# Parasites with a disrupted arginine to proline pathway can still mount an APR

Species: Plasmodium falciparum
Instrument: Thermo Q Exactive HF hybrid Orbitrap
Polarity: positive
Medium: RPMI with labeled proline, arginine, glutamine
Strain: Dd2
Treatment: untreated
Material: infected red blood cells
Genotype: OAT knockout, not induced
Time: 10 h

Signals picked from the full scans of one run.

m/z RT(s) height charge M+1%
82.052 26 1.6e6 - -
100.076 26 7.1e5 - -
85.040 26 4.6e5 - -
77.038 26 4.5e5 - -
212.074 26 3.9e5 1 13
141.000 29 2.0e6 1 7
118.123 29 1.7e6 - -
196.170 29 3.3e6 1 14
100.076 29 3.0e6 - -
145.170 29 2.5e6 1 8
100.112 29 2.5e6 - -
231.116 29 1.6e6 - -
118.065 29 1.3e6 1 8
279.093 29 8.4e5 1 22
77.038 29 7.0e5 - -
130.159 29 6.3e5 - -
215.089 29 5.3e5 - -
116.107 29 4.2e5 - -
212.074 29 4.1e5 1 11
259.147 29 3.9e5 - -
169.170 30 1.2e6 - -
100.112 30 2.2e6 - -
195.088 30 9.2e5 - -
146.154 30 7.2e5 - -
145.170 31 2.0e6 - -
173.201 31 1.3e6 - -
141.000 31 8.2e5 - -
169.170 32 1.4e6 - -
202.236 33 1.1e6 - -
143.154 33 4.7e5 - -
171.185 33 3.4e6 - -
186.222 34 2.2e6 - -
195.088 34 9.3e5 - -
324.076 34 4.5e5 - -
75.100 34 2.8e6 - -
100.112 34 2.6e6 1 6
145.170 34 2.2e6 - -
118.123 34 1.9e6 - -
146.154 34 8.6e5 1 10
172.189 34 4.4e5 - -
169.170 35 1.4e6 1 12
116.107 35 3.5e5 - -
100.076 35 2.7e6 - -
158.027 36 8.7e5 - -
169.170 37 1.3e6 - -
158.027 39 9.0e5 - -
128.143 39 3.0e6 - -
145.170 39 1.9e6 - -
186.222 39 1.8e6 - -
195.088 39 1.1e6 - -
100.076 40 2.5e6 - -
145.170 40 1.7e6 - -
186.222 42 1.5e6 - -
141.000 43 3.5e5 - -
186.222 44 1.3e6 - -
118.123 45 1.4e6 - -
186.222 45 1.3e6 - -
158.027 46 8.7e5 - -
100.112 47 1.7e6 - -
195.088 47 1.2e6 - -
169.170 47 7.2e5 - -
146.154 47 6.0e5 - -
75.100 49 2.0e6 - -
158.027 49 8.8e5 - -
250.987 49 5.3e5 - -
169.170 49 7.3e5 - -
173.201 49 6.9e5 - -
100.076 49 2.7e6 - -
118.066 49 3.7e5 - -
74.097 50 6.1e5 - -
103.131 51 3.2e6 - -
100.076 51 2.4e6 - -
128.143 51 1.9e6 - -
195.088 51 1.2e6 - -
130.159 51 3.6e5 - -
118.065 52 4.4e5 - -
118.123 53 1.2e6 - -
158.027 53 7.7e5 - -
100.076 53 2.6e6 - -
128.143 53 2.0e6 - -
100.112 53 1.5e6 - -
145.170 53 1.3e6 - -
186.222 53 1.3e6 - -
173.201 53 7.4e5 - -
169.170 53 6.6e5 - -
145.170 54 1.2e6 - -
100.076 55 2.4e6 - -
125.090 55 6.7e5 - -
195.088 55 1.3e6 - -
118.123 55 1.1e6 - -
146.154 55 5.5e5 - -
118.065 55 4.0e5 - -
100.076 56 2.5e6 - -
169.170 56 5.8e5 - -
173.201 56 5.8e5 - -
145.170 57 1.1e6 - -
195.088 57 1.5e6 - -
100.076 58 2.6e6 - -
118.123 58 9.0e5 - -
158.027 58 7.7e5 - -
